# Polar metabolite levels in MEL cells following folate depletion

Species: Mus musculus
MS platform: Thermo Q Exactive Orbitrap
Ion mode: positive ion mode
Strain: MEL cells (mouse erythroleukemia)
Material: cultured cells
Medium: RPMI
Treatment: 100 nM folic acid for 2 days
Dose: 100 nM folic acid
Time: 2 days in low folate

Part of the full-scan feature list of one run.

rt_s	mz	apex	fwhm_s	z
29	159.157	5.9e4	30	-
38	73.076	6.0e4	6	-
78	237.196	3.4e5	62	-
89	140.082	9.8e4	6	-
93	325.273	8.7e4	4	-
93	340.348	6.6e4	3	-
94	445.367	7.7e4	6	-
95	866.590	8.0e5	6	-
95	912.572	7.1e5	6	-
95	387.289	5.9e5	6	1
95	749.528	5.8e5	9	-
95	84.507	5.4e5	16	-
95	311.258	5.0e5	5	1
95	762.529	4.9e5	7	-
95	603.534	4.6e5	9	-
95	313.273	4.4e5	5	1
95	863.562	4.1e5	9	1
95	363.289	3.7e5	4	-
95	538.519	3.3e5	12	1
95	337.273	2.9e5	6	1
95	369.351	2.3e5	12	-
95	664.459	2.2e5	6	-
95	520.355	1.3e5	6	-
95	285.242	8.6e4	4	-
95	400.243	8.6e4	4	-
95	367.321	8.4e4	4	-
95	341.305	8.2e4	5	-
96	734.497	7.6e5	7	-
96	748.522	7.2e5	4	-
96	878.570	6.4e5	9	-
96	928.590	5.7e5	7	-
96	788.544	5.6e5	7	-
96	930.604	4.9e5	6	-
96	429.372	4.8e5	4	1
96	575.503	3.9e5	7	-
96	900.558	3.5e5	6	-
96	601.518	3.0e5	6	-
96	680.479	2.9e5	6	-
96	663.453	2.8e5	7	-
96	549.488	2.6e5	5	-
96	824.543	1.9e5	6	-
96	536.503	1.7e5	10	1
96	521.512	1.2e5	4	-
98	722.509	8.1e5	10	1
98	796.582	8.1e5	11	-
98	717.525	8.1e5	14	-
98	87.398	7.3e5	7	-
98	862.627	6.6e5	11	-
98	820.582	6.1e5	13	1
98	790.570	5.4e5	14	-
98	852.556	4.5e5	7	-
98	736.491	4.3e5	9	-
98	82.842	4.2e5	11	-
98	92.732	3.9e5	6	-
98	700.526	3.8e5	14	-
98	464.373	3.6e5	10	-
98	702.213	3.4e5	6	-
98	87.174	3.3e5	14	-
98	85.170	2.6e5	9	-
98	84.946	2.3e5	6	-
98	82.727	2.1e5	6	-
98	465.376	1.9e5	4	-
99	798.597	8.2e5	17	1
99	828.553	8.1e5	9	1
99	802.593	7.7e5	13	-
99	86.951	7.3e5	9	-
99	704.553	7.2e5	14	-
99	800.577	6.8e5	13	-
99	89.618	6.2e5	11	-
99	87.287	5.9e5	6	-
99	83.067	5.8e5	6	-
99	279.158	5.5e5	13	1
99	882.598	5.5e5	10	-
99	92.508	5.0e5	7	-
99	91.743	4.9e5	16	-
99	818.568	4.6e5	9	-
99	86.727	4.5e5	7	-
99	87.509	4.3e5	33	-
99	85.842	4.2e5	10	-
99	85.622	4.1e5	10	-
99	87.063	4.0e5	13	-
99	728.556	3.7e5	19	-
99	610.183	3.7e5	7	-
99	798.563	3.6e5	14	-
99	90.066	3.4e5	13	-
99	735.499	3.3e5	7	-
99	420.331	2.9e5	4	-
99	92.620	2.8e5	7	-
99	81.616	2.5e5	6	-
99	445.311	2.5e5	11	-
99	526.360	2.0e5	6	1
99	256.174	1.4e5	4	-
100	861.618	6.4e5	11	-
100	184.073	6.0e5	23	-
100	400.254	6.0e5	10	-
100	78.503	5.7e5	10	-
100	84.732	5.3e5	13	-
100	81.282	4.6e5	11	-
100	881.587	4.5e5	10	-
100	776.641	4.5e5	14	-
